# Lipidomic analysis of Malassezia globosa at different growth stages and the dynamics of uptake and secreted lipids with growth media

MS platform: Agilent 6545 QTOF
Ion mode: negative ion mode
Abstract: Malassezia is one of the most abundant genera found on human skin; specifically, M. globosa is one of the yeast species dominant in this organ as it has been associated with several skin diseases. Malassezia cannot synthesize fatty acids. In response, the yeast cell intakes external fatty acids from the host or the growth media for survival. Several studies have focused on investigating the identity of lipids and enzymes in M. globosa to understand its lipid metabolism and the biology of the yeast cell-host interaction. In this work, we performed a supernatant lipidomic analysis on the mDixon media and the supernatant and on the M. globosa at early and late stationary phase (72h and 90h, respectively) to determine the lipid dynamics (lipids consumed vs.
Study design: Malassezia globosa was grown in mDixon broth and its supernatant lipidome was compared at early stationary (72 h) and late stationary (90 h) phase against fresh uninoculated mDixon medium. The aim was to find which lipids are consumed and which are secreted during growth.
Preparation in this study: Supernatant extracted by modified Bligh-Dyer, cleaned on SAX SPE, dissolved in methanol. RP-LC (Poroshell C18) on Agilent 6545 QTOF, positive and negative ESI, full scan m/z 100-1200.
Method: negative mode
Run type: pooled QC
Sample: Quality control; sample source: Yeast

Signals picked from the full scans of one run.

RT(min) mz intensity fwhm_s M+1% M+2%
2.98 116.025 1.3e3 5 - -
2.99 797.559 1.4e3 4 54 -
3.02 220.028 1.3e3 7 - -
3.03 175.004 1.1e3 6 - -
3.04 201.023 1.0e3 3 - -
3.05 369.278 1.7e3 4 - -
3.07 342.267 1.7e3 4 - -
3.08 854.581 2.0e3 3 68 -
3.11 249.022 1.1e3 9 - -
3.13 433.297 1.3e3 4 42 -
3.13 221.024 1.3e3 5 - -
3.16 165.041 1.1e3 2 - -
3.18 339.201 2.8e3 5 - -
3.18 257.213 1.8e3 4 - -
3.19 119.026 1.2e3 4 - -
3.20 171.832 1.8e3 7 - -
3.24 176.020 1.1e3 4 - -
3.26 246.026 1.2e3 3 - -
3.28 297.245 2.9e3 4 - -
3.31 157.872 1.1e3 5 - -
3.33 116.026 1.4e3 2 - -
3.34 337.207 1.2e3 4 - -
3.36 225.796 1.1e3 10 - -
3.36 291.198 2.6e3 5 - -
3.38 223.798 1.7e3 4 - -
3.39 169.834 2.3e3 3 - -
3.39 836.570 1.2e3 4 52 -
3.39 295.229 2.1e3 5 - -
3.41 248.024 1.0e3 2 - -
3.43 421.297 2.1e3 4 29 -
3.44 375.292 1.4e3 4 - -
3.44 201.022 1.3e3 2 - -
3.46 177.017 1.3e3 7 - -
3.48 104.998 1.2e3 1 - -
3.49 395.293 1.5e3 3 - -
3.49 297.245 1.2e3 5 - -
3.50 116.026 1.6e3 2 - -
3.51 203.016 2.4e3 28 - -
3.52 312.255 1.0e3 4 - -
3.53 167.836 1.7e3 8 - -
